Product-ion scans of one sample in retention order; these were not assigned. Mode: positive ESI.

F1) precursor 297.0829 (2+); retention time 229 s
M/Z & RA \\
73.0467 & 2 \\
91.0572 & 3 \\
225.0423 & 2 \\
265.0175 & 1 \\
266.9989 & 3 \\
281.0502 & 9 \\
283.0298 & 19 \\
299.0610 & 100 \\

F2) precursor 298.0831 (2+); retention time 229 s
M/Z & RA \\
73.0466 & 2 \\
91.0572 & 2 \\
226.0425 & 1 \\
267.9986 & 3 \\
282.0504 & 9 \\
283.0303 & 2 \\
284.0302 & 19 \\
300.0615 & 100 \\

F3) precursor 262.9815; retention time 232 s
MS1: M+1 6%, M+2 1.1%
M/Z & RA \\
62.9819 & 2 \\
104.9921 & 100 \\
128.9535 & 3 \\
164.9207 & 2 \\

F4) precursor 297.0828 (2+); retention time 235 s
M/Z & RA \\
73.0467 & 2 \\
91.0571 & 3 \\
225.0424 & 3 \\
265.0181 & 1 \\
266.9984 & 3 \\
281.0502 & 9 \\
283.0297 & 19 \\
299.0609 & 100 \\

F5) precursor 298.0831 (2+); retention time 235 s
M/Z & RA \\
73.0467 & 2 \\
91.0572 & 3 \\
225.0429 & 1 \\
226.0431 & 2 \\
266.0187 & 2 \\
267.9989 & 2 \\
282.0506 & 9 \\
283.0299 & 1 \\
284.0305 & 19 \\
300.0615 & 100 \\

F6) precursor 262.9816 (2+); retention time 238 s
M/Z & RA \\
88.7753 & 2 \\
99.4580 & 2 \\
104.9921 & 100 \\
105.2744 & 2 \\
121.9547 & 2 \\
128.9534 & 2 \\
180.9786 & 2 \\
204.9394 & 3 \\
211.3387 & 1 \\
281.2350 & 2 \\

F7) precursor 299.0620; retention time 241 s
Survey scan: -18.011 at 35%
M/Z & RA \\
53.9961 & 4 \\
91.0572 & 16 \\
227.0397 & 9 \\
267.0176 & 6 \\
268.9973 & 13 \\
272.8611 & 7 \\
283.0484 & 41 \\
284.0303 & 6 \\
285.0273 & 100 \\
299.0608 & 41 \\

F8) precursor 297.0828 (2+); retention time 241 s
M/Z & RA \\
73.0467 & 2 \\
91.0572 & 3 \\
225.0426 & 2 \\
265.0190 & 2 \\
266.9986 & 3 \\
281.0504 & 10 \\
283.0298 & 19 \\
299.0610 & 100 \\

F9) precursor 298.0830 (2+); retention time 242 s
M/Z & RA \\
73.0467 & 2 \\
91.0571 & 2 \\
226.0420 & 2 \\
266.0194 & 1 \\
267.9987 & 3 \\
282.0507 & 10 \\
283.0295 & 1 \\
284.0302 & 18 \\
300.0614 & 100 \\

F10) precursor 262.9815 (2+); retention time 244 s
M/Z & RA \\
62.9817 & 3 \\
104.9921 & 100 \\
106.9676 & 2 \\
121.4554 & 2 \\
180.9554 & 3 \\
198.9902 & 3 \\
204.9399 & 2 \\
213.0647 & 2 \\
258.0857 & 2 \\
273.3620 & 2 \\

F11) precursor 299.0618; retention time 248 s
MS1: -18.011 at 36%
M/Z & RA \\
73.0466 & 7 \\
91.0570 & 11 \\
240.9072 & 8 \\
258.9161 & 13 \\
267.0168 & 7 \\
268.9974 & 19 \\
281.0488 & 9 \\
283.0486 & 45 \\
285.0274 & 100 \\
299.0623 & 55 \\

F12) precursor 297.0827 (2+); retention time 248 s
M/Z & RA \\
73.0467 & 3 \\
91.0572 & 4 \\
225.0422 & 3 \\
265.0181 & 2 \\
266.9982 & 4 \\
281.0503 & 10 \\
283.0299 & 19 \\
299.0610 & 100 \\

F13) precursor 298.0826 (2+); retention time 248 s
M/Z & RA \\
73.0466 & 2 \\
91.0572 & 2 \\
226.0423 & 2 \\
266.0187 & 1 \\
267.9985 & 3 \\
282.0503 & 9 \\
283.0276 & 2 \\
284.0301 & 17 \\
300.0614 & 100 \\

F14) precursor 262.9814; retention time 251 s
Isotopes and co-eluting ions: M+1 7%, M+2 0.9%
M/Z & RA \\
62.9817 & 4 \\
89.0587 & 2 \\
104.9921 & 100 \\
128.9527 & 2 \\
164.9204 & 3 \\
165.9373 & 2 \\
235.0819 & 2 \\

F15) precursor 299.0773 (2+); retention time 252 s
M/Z & RA \\
73.0466 & 1 \\
91.0572 & 3 \\
98.9841 & 2 \\
106.6422 & 1 \\
164.9196 & 1 \\
227.0397 & 2 \\
268.9956 & 3 \\
283.0493 & 11 \\
285.0272 & 19 \\
301.0587 & 100 \\

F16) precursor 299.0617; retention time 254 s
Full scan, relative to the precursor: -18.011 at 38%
M/Z & RA \\
73.0465 & 6 \\
80.9475 & 8 \\
91.0573 & 9 \\
98.9838 & 7 \\
227.0393 & 13 \\
267.0183 & 7 \\
268.9960 & 15 \\
283.0481 & 41 \\
285.0272 & 100 \\
299.0607 & 38 \\

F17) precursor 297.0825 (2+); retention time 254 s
M/Z & RA \\
73.0467 & 2 \\
91.0572 & 3 \\
225.0419 & 2 \\
265.0175 & 1 \\
266.9983 & 4 \\
281.0500 & 9 \\
283.0296 & 20 \\
299.0608 & 100 \\

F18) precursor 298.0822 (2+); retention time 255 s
M/Z & RA \\
73.0466 & 1 \\
91.0571 & 2 \\
226.0436 & 1 \\
266.0193 & 1 \\
267.9980 & 3 \\
282.0503 & 9 \\
283.0297 & 1 \\
284.0303 & 19 \\
300.0614 & 100 \\

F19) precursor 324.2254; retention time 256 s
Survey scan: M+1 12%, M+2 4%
M/Z & RA \\
91.9981 & 3 \\
106.3762 & 3 \\
114.7269 & 3 \\
126.3572 & 3 \\
174.6530 & 3 \\
231.4795 & 2 \\
249.1932 & 100 \\
251.7110 & 2 \\
298.5508 & 3 \\
324.2251 & 32 \\

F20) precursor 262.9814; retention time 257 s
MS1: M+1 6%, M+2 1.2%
M/Z & RA \\
58.9972 & 1 \\
62.9819 & 3 \\
77.9989 & 2 \\
101.8576 & 2 \\
104.9921 & 100 \\
164.9203 & 4 \\
204.9379 & 3 \\

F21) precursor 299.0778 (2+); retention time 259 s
M/Z & RA \\
73.0467 & 2 \\
91.0573 & 2 \\
98.9841 & 2 \\
128.9532 & 2 \\
227.0399 & 2 \\
267.0141 & 2 \\
268.9961 & 4 \\
283.0486 & 9 \\
285.0273 & 21 \\
301.0586 & 100 \\

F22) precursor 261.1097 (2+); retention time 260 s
M/Z & RA \\
57.3365 & 3 \\
59.0507 & 3 \\
62.9817 & 3 \\
63.4763 & 3 \\
65.2930 & 3 \\
136.9487 & 4 \\
178.9602 & 6 \\
229.0706 & 3 \\
261.1097 & 100 \\

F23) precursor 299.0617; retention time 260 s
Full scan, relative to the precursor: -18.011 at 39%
M/Z & RA \\
73.0468 & 5 \\
91.0573 & 14 \\
192.0160 & 6 \\
227.0388 & 6 \\
267.0186 & 9 \\
268.9962 & 18 \\
281.0536 & 6 \\
283.0478 & 50 \\
285.0273 & 100 \\
299.0616 & 42 \\

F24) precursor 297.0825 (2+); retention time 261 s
M/Z & RA \\
73.0467 & 2 \\
91.0572 & 3 \\
225.0423 & 3 \\
265.0190 & 2 \\
266.9982 & 4 \\
281.0501 & 9 \\
283.0298 & 20 \\
299.0610 & 100 \\

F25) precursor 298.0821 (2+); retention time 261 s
M/Z & RA \\
73.0468 & 2 \\
91.0572 & 2 \\
226.0437 & 2 \\
267.9990 & 2 \\
282.0508 & 7 \\
283.0313 & 2 \\
284.0298 & 18 \\
300.0614 & 100 \\

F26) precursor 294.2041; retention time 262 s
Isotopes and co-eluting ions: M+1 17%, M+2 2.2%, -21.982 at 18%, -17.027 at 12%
M/Z & RA \\
79.0933 & 3 \\
121.0186 & 3 \\
140.0473 & 4 \\
164.2121 & 4 \\
272.8313 & 4 \\
294.2031 & 100 \\

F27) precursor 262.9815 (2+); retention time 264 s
M/Z & RA \\
62.9816 & 3 \\
98.8503 & 2 \\
104.9921 & 100 \\
128.9536 & 2 \\
132.0073 & 2 \\
164.9202 & 4 \\
260.0164 & 2 \\

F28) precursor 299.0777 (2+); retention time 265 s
M/Z & RA \\
73.0467 & 2 \\
91.0571 & 2 \\
93.0536 & 2 \\
98.9846 & 2 \\
227.0394 & 2 \\
267.0176 & 1 \\
268.9963 & 4 \\
283.0487 & 9 \\
285.0273 & 20 \\
301.0588 & 100 \\

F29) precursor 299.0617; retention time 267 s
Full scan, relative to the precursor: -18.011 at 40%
M/Z & RA \\
91.0570 & 8 \\
128.9534 & 8 \\
159.9261 & 7 \\
227.0418 & 8 \\
267.0159 & 8 \\
268.9968 & 19 \\
281.0532 & 9 \\
283.0493 & 39 \\
285.0275 & 100 \\
299.0609 & 44 \\

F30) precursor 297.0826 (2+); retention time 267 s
M/Z & RA \\
73.0467 & 2 \\
91.0573 & 3 \\
225.0425 & 2 \\
265.0189 & 2 \\
266.9985 & 4 \\
281.0501 & 9 \\
283.0300 & 19 \\
299.0611 & 100 \\

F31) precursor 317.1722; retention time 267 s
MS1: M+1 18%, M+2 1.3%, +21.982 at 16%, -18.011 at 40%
M/Z & RA \\
62.9817 & 44 \\
104.9922 & 42 \\
220.9699 & 34 \\
240.0598 & 15 \\
250.8829 & 13 \\
268.8959 & 13 \\
271.2053 & 16 \\
287.2323 & 14 \\
299.1613 & 100 \\
317.1703 & 15 \\

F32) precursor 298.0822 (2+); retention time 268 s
M/Z & RA \\
91.0572 & 2 \\
226.0424 & 2 \\
266.0186 & 2 \\
267.9978 & 3 \\
282.0509 & 9 \\
283.0304 & 2 \\
284.0301 & 17 \\
300.0617 & 100 \\

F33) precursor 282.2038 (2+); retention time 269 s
M/Z & RA \\
91.0572 & 2 \\
250.1772 & 81 \\
266.0206 & 2 \\
267.9991 & 4 \\
282.2015 & 21 \\
284.0302 & 23 \\
300.0616 & 100 \\

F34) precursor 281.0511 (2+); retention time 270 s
M/Z & RA \\
73.0467 & 2 \\
91.0573 & 3 \\
265.0189 & 2 \\
266.9985 & 5 \\
281.0503 & 9 \\
283.0298 & 24 \\
299.0611 & 100 \\

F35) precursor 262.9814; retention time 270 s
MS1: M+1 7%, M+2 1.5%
M/Z & RA \\
55.0106 & 1 \\
62.9820 & 2 \\
104.9921 & 100 \\
164.9204 & 5 \\
168.9095 & 2 \\

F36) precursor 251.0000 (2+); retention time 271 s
M/Z & RA \\
98.9840 & 100 \\
116.9945 & 1 \\
171.0136 & 2 \\
174.9918 & 3 \\
185.0292 & 2 \\

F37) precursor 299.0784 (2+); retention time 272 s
M/Z & RA \\
73.0466 & 2 \\
80.9475 & 1 \\
91.0572 & 2 \\
164.9207 & 2 \\
227.0406 & 1 \\
267.0153 & 2 \\
268.9965 & 3 \\
283.0483 & 9 \\
285.0273 & 19 \\
301.0585 & 100 \\

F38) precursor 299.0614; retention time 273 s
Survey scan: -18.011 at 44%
M/Z & RA \\
73.0467 & 8 \\
91.0573 & 9 \\
227.0405 & 8 \\
240.9068 & 6 \\
267.0148 & 6 \\
268.9963 & 11 \\
283.0482 & 50 \\
285.0270 & 100 \\
299.0625 & 30 \\

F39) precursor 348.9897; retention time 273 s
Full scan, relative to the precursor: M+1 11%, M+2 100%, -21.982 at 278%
M/Z & RA \\
57.0701 & 57 \\
70.9100 & 43 \\
139.0157 & 63 \\
164.9190 & 60 \\
176.8934 & 48 \\
272.9786 & 100 \\
348.9865 & 82 \\

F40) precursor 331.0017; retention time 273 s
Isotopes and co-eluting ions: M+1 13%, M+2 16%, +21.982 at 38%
M/Z & RA \\
98.9839 & 100 \\
100.9881 & 4 \\
116.9943 & 2 \\
171.0138 & 5 \\
174.9916 & 5 \\
176.9893 & 8 \\
229.0282 & 1 \\
239.1128 & 2 \\
267.7391 & 1 \\
302.8323 & 1 \\

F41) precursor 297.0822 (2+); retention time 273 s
M/Z & RA \\
73.0467 & 2 \\
91.0572 & 3 \\
225.0423 & 3 \\
265.0187 & 1 \\
266.9985 & 4 \\
281.0501 & 10 \\
283.0298 & 22 \\
299.0610 & 100 \\

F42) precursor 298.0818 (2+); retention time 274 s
M/Z & RA \\
73.0466 & 2 \\
91.0570 & 3 \\
225.0426 & 1 \\
226.0424 & 2 \\
266.0203 & 2 \\
267.9988 & 3 \\
282.0509 & 10 \\
283.0291 & 2 \\
284.0303 & 18 \\
300.0614 & 100 \\

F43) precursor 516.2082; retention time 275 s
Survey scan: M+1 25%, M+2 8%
M/Z & RA \\
74.1743 & 86 \\
75.3927 & 83 \\
76.3472 & 85 \\
103.2219 & 89 \\
107.6783 & 90 \\
184.2422 & 99 \\
215.3032 & 98 \\
351.6486 & 100 \\

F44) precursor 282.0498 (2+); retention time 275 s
M/Z & RA \\
73.0469 & 2 \\
91.0575 & 1 \\
250.1771 & 100 \\
266.0196 & 1 \\
267.9984 & 3 \\
282.0508 & 7 \\
284.0302 & 17 \\
300.0616 & 69 \\

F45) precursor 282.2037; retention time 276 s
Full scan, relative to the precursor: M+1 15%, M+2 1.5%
M/Z & RA \\
91.0570 & 1 \\
250.1771 & 100 \\
266.0196 & 1 \\
267.9992 & 3 \\
282.2025 & 22 \\

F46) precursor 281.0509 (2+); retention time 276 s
M/Z & RA \\
73.0467 & 2 \\
91.0572 & 2 \\
265.0184 & 2 \\
266.9983 & 5 \\
281.0503 & 9 \\
283.0298 & 24 \\
299.0610 & 100 \\

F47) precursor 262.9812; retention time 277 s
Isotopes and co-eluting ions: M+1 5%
M/Z & RA \\
62.9817 & 2 \\
98.1346 & 2 \\
104.9921 & 100 \\
109.1006 & 2 \\
121.1012 & 2 \\
128.9530 & 4 \\
142.9382 & 3 \\
164.9199 & 6 \\
204.1346 & 2 \\

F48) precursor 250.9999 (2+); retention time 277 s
M/Z & RA \\
98.9839 & 100 \\
116.9943 & 1 \\
174.9916 & 3 \\
185.0295 & 1 \\

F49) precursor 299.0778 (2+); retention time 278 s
M/Z & RA \\
73.0468 & 1 \\
91.0572 & 2 \\
227.0384 & 2 \\
240.9063 & 2 \\
267.0178 & 2 \\
268.9965 & 3 \\
283.0482 & 12 \\
284.0324 & 2 \\
285.0271 & 20 \\
301.0588 & 100 \\

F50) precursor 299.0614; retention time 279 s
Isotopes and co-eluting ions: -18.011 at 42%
M/Z & RA \\
91.0572 & 9 \\
154.0717 & 6 \\
197.1671 & 5 \\
214.9850 & 6 \\
240.9073 & 6 \\
268.0260 & 7 \\
268.9969 & 16 \\
283.0485 & 46 \\
285.0273 & 100 \\
299.0615 & 42 \\

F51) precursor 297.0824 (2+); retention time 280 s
M/Z & RA \\
73.0467 & 2 \\
91.0572 & 3 \\
225.0422 & 2 \\
265.0186 & 2 \\
266.9984 & 3 \\
281.0498 & 9 \\
283.0298 & 18 \\
299.0609 & 100 \\

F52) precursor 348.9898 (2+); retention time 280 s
M/Z & RA \\
57.0700 & 48 \\
83.1096 & 36 \\
91.0545 & 55 \\
91.9977 & 38 \\
102.6891 & 36 \\
139.0150 & 53 \\
149.0231 & 37 \\
272.9807 & 81 \\
348.9882 & 100 \\
355.7367 & 36 \\

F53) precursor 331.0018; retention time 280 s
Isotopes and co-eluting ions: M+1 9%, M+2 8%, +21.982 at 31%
M/Z & RA \\
98.9840 & 100 \\
100.9881 & 3 \\
116.9946 & 1 \\
155.0187 & 2 \\
171.0137 & 5 \\
174.9921 & 4 \\
176.9884 & 8 \\
223.1182 & 1 \\
239.1123 & 2 \\

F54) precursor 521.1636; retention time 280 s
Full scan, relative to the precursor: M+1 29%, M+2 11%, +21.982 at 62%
M/Z & RA \\
102.9523 & 83 \\
174.8628 & 85 \\
338.9051 & 87 \\
397.7314 & 100 \\

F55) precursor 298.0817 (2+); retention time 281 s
M/Z & RA \\
73.0465 & 2 \\
91.0572 & 3 \\
226.0436 & 1 \\
266.0200 & 2 \\
267.9987 & 3 \\
282.0514 & 9 \\
283.0301 & 1 \\
284.0302 & 20 \\
300.0614 & 100 \\

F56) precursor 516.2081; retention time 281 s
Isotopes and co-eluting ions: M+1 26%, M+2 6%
M/Z & RA \\
55.8659 & 76 \\
60.5333 & 80 \\
65.8754 & 74 \\
88.5186 & 76 \\
93.1506 & 96 \\
104.8607 & 83 \\
152.6688 & 100 \\
174.5351 & 98 \\

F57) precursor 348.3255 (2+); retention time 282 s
M/Z & RA \\
58.0652 & 9 \\
65.4648 & 3 \\
85.5092 & 3 \\
91.0540 & 27 \\
136.5622 & 3 \\
146.9682 & 3 \\
256.2632 & 22 \\
326.9398 & 3 \\
348.3247 & 100 \\
354.4873 & 3 \\

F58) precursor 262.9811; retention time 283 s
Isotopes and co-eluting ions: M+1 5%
M/Z & RA \\
62.9817 & 3 \\
81.0700 & 2 \\
103.1275 & 2 \\
104.9921 & 100 \\
142.9384 & 3 \\
164.9205 & 8 \\
204.9137 & 3 \\

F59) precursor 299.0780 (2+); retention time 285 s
M/Z & RA \\
73.0467 & 2 \\
91.0571 & 3 \\
164.9207 & 1 \\
167.4136 & 1 \\
201.6527 & 1 \\
267.0167 & 1 \\
268.9956 & 4 \\
283.0487 & 9 \\
285.0272 & 20 \\
301.0585 & 100 \\

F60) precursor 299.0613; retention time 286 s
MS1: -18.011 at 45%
M/Z & RA \\
91.0571 & 14 \\
93.0543 & 7 \\
164.9207 & 7 \\
227.0401 & 11 \\
258.9167 & 9 \\
268.9969 & 11 \\
272.8504 & 6 \\
283.0486 & 46 \\
285.0274 & 100 \\
299.0628 & 25 \\

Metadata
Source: Homo sapiens
Acquired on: Thermo Q Exactive Orbitrap
Preparation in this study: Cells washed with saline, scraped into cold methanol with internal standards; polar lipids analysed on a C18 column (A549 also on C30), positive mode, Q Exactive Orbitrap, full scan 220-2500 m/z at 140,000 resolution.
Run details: strain: A549; time: 24 hours; method: reversed phase C18, positive mode; genotype: wild type; material: lung cancer cells
Title: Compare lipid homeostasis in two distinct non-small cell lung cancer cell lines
